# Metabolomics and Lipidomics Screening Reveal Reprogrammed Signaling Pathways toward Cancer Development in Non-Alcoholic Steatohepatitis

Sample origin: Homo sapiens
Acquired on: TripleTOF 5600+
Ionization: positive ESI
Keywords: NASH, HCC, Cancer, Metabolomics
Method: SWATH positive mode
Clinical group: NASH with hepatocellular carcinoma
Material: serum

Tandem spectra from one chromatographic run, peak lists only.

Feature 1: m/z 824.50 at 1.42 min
216.923:100
818.543:76
820.563:74
810.528:69
191.041:68
802.502:64
812.532:62
226.952:61
806.488:61
203.054:60
822.558:60
782.438:59
804.493:56
816.516:55
814.501:52
702.642:48
808.531:47
800.503:44
780.442:43
784.440:41
764.588:38
232.898:37

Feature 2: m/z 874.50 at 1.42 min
216.923:100
810.535:97
191.042:88
802.498:83
203.054:82
226.952:81
852.636:78
812.517:71
782.444:69
792.476:66
800.502:65
808.531:64
806.489:64
780.451:62
796.448:60
804.494:59
818.544:59
684.586:58
784.443:57
814.511:53
854.601:53
798.509:52

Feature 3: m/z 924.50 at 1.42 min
908.600:100
810.535:98
800.507:93
796.438:92
804.480:90
203.054:88
790.478:84
812.525:82
794.459:80
904.547:79
792.474:79
216.923:79
902.544:74
802.508:73
782.437:72
906.608:71
798.497:71
788.464:70
784.437:69
814.499:69
910.613:68
226.954:63

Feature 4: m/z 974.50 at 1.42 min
954.537:100
800.477:98
782.446:98
956.542:90
952.512:89
964.566:80
970.518:77
972.526:75
784.445:75
780.448:72
968.562:70
216.924:68
796.433:68
960.525:65
792.472:64
203.053:61
794.450:59
966.557:59
788.452:59
790.470:59
958.530:56
798.419:55

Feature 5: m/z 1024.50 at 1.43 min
1012.455:100
782.442:84
1014.499:83
1004.481:82
1022.485:82
1018.478:77
1008.436:75
1016.475:67
1006.466:66
810.528:65
784.446:65
780.449:65
1024.511:62
1002.480:61
1010.468:55
786.436:49
892.544:48
792.474:47
796.441:47
1020.455:45
216.923:44
798.422:44

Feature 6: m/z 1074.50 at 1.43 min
1066.405:100
1062.424:93
1072.454:86
1064.415:81
1054.387:80
1068.390:78
802.487:77
1060.416:68
800.493:68
1058.404:68
1052.389:67
814.486:61
812.527:51
1070.464:51
804.476:50
203.053:49
1056.420:48
782.446:48
790.461:46
780.455:46
784.440:45
792.468:43

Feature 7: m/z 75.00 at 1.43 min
59.059:100
61.039:33
60.062:16
58.879:4

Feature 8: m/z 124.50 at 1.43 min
118.086:100
58.065:99
59.072:46
104.107:40
80.948:30
60.081:28
84.044:17
82.945:13
119.089:12
96.079:8
90.978:8
56.049:8
83.022:7
61.040:6
84.080:6
64.016:5
105.111:5
70.066:3
120.092:3
57.889:3
72.081:3

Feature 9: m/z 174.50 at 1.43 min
118.086:100
162.113:91
80.947:63
70.064:38
84.080:37
130.087:31
143.118:28
82.944:24
90.975:23
85.027:21
103.038:20
60.080:18
59.065:17
110.070:13
58.065:13
163.117:10
116.070:9
119.089:7
152.033:7
85.078:6
151.048:6
157.085:6

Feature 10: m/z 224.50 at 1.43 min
203.053:100
80.948:60
204.058:30
90.977:26
191.042:25
82.945:24
96.922:10
205.059:8
104.993:8
158.965:8
210.121:5
98.919:4
134.020:4
205.161:4
219.027:4
120.005:4
164.031:3
177.061:3
202.070:3
143.032:3
220.070:2
214.009:2

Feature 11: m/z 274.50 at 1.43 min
203.052:100
80.947:78
82.944:33
216.923:19
104.992:18
204.055:18
165.013:16
90.976:16
225.035:15
96.921:14
206.893:12
221.019:12
191.040:12
135.002:11
149.023:10
138.905:10
140.067:10
208.890:9
226.949:8
218.919:7
140.903:7
158.964:7

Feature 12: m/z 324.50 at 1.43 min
203.053:100
80.947:77
191.040:45
216.924:43
82.944:25
206.895:22
218.921:20
90.977:18
96.921:15
198.862:14
208.892:14
138.906:12
196.866:12
134.019:12
204.057:12
301.144:11
280.093:11
158.964:10
140.903:9
164.030:8
221.021:7
256.820:7
